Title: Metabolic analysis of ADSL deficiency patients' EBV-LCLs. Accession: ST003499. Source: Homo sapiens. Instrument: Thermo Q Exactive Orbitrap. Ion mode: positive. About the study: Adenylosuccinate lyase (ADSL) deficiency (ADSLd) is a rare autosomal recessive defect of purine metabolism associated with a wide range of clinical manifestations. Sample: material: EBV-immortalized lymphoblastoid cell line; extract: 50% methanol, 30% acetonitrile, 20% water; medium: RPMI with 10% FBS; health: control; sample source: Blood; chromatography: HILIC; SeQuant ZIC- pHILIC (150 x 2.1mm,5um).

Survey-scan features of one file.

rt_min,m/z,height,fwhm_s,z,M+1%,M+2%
10.74,148.060,4.5e8,7,1,6,1
10.74,130.050,9.3e7,14,1,0,1
10.74,102.055,1.5e7,10,1,5,-
10.74,171.076,9.9e6,14,1,10,-
10.74,664.116,9.0e6,13,1,25,7
10.76,131.053,5.1e6,14,1,3,-
10.76,118.061,3.9e6,9,1,2,-
10.76,149.058,1.7e6,11,-,-,-
10.78,123.055,3.9e6,19,1,13,-
10.78,332.562,3.4e6,16,2,32,-
10.78,359.148,1.9e6,14,-,-,-
10.80,104.071,1.1e7,5,-,-,-
10.80,473.120,1.5e6,10,-,-,-
10.82,192.024,1.6e6,15,-,-,-
10.84,216.063,3.6e6,10,1,4,-
10.84,361.183,1.5e6,9,1,12,-
10.87,124.087,6.7e6,16,-,-,-
10.87,143.082,2.8e6,18,-,-,-
10.87,250.051,2.3e6,16,-,-,-
10.89,234.077,1.6e7,15,1,7,5
10.91,445.165,1.3e6,10,1,15,-
10.95,83.060,4.3e6,9,-,-,-
10.97,577.196,1.5e6,9,1,25,-
11.03,134.045,1.9e7,7,1,5,-
11.03,124.087,6.0e6,10,-,-,-
11.03,176.103,2.5e6,9,-,-,-
11.03,159.076,1.3e6,10,-,-,-
11.03,139.018,1.3e6,22,-,-,-
11.05,83.060,5.5e6,41,-,-,-
11.05,156.042,2.6e6,16,-,-,-
11.07,476.161,1.7e6,9,1,22,-
11.10,395.161,4.9e6,12,1,16,-
11.10,184.097,2.9e6,15,-,-,-
11.10,339.108,1.7e6,11,-,-,-
11.10,184.043,1.4e6,14,-,-,-
11.10,184.052,1.2e6,15,-,-,-
11.12,367.139,2.8e7,9,1,11,2
11.12,262.051,2.8e7,17,1,3,3
11.12,427.106,2.2e6,7,1,17,-
11.14,184.073,1.2e9,15,1,6,1
11.14,125.000,2.4e6,16,-,-,-
11.14,731.237,1.2e6,7,-,-,-
11.16,389.121,4.4e6,9,1,11,-
11.16,417.143,2.5e6,11,1,18,-
11.18,206.055,2.1e7,20,1,6,-
11.18,548.171,1.2e7,14,1,19,5
11.18,184.060,1.9e6,16,-,-,-
11.18,184.104,1.2e6,15,-,-,-
11.22,361.153,3.8e6,22,-,-,-
11.22,184.005,2.2e6,16,-,-,-
11.26,184.083,4.2e6,17,-,-,-
11.26,124.087,4.0e6,5,-,-,-
11.26,145.050,1.4e6,22,-,-,-
11.28,360.150,2.7e7,22,-,-,-
11.28,343.123,2.0e7,22,1,15,-
11.28,325.113,7.8e6,21,1,15,-
11.28,171.113,7.1e6,6,-,-,-
11.30,707.221,6.7e6,14,1,25,7
11.30,163.060,4.5e6,21,-,-,-
11.32,123.055,1.7e6,5,1,12,-
11.34,365.105,4.7e7,16,1,13,3
11.34,124.087,6.4e6,8,-,-,-
11.34,204.087,2.9e6,14,1,10,-
11.34,139.018,1.7e6,15,-,-,-
11.34,381.079,1.7e6,18,1,15,-
11.39,576.193,1.0e7,19,1,24,-
11.39,104.071,7.0e6,11,-,-,-
11.41,165.114,2.0e6,8,-,-,-
11.41,123.055,1.5e6,47,-,-,-
11.45,276.119,1.4e6,9,1,9,-
11.49,171.113,1.1e7,18,-,-,-
11.49,104.071,7.3e6,9,-,-,-
11.49,124.087,6.7e6,24,-,-,-
11.49,101.071,6.3e6,267,-,-,-
11.49,146.980,3.0e6,31,-,-,-
11.49,250.051,2.3e6,43,-,-,-
11.49,235.080,1.7e6,39,1,9,-
11.49,216.067,1.3e6,39,1,8,-
11.49,445.165,1.3e6,16,1,17,10
11.53,489.115,1.9e6,9,1,17,-
11.60,234.077,2.3e7,42,-,-,-
11.66,171.113,8.2e6,5,-,-,-
11.68,399.145,6.8e6,16,1,17,4
11.70,608.089,6.6e6,10,1,21,5
11.70,204.087,3.2e6,10,1,9,-
11.70,74.096,3.0e6,16,1,6,-
11.70,625.115,2.2e6,10,1,23,6
11.70,630.071,1.6e6,10,1,20,7
11.72,104.071,6.9e6,30,-,-,-
11.72,212.043,3.9e6,9,1,4,-
11.72,186.076,1.4e6,11,1,10,-
11.74,171.113,8.5e6,10,-,-,-
11.74,124.087,5.3e6,47,-,-,-
11.74,166.098,2.6e6,5,-,-,-
11.74,146.980,2.5e6,14,-,-,-
11.81,165.114,2.0e6,292,-,-,-
11.85,128.954,1.6e6,14,-,-,-
11.91,83.060,4.4e6,19,-,-,-
11.91,166.098,2.5e6,27,-,-,-
11.96,171.113,7.8e6,10,-,-,-
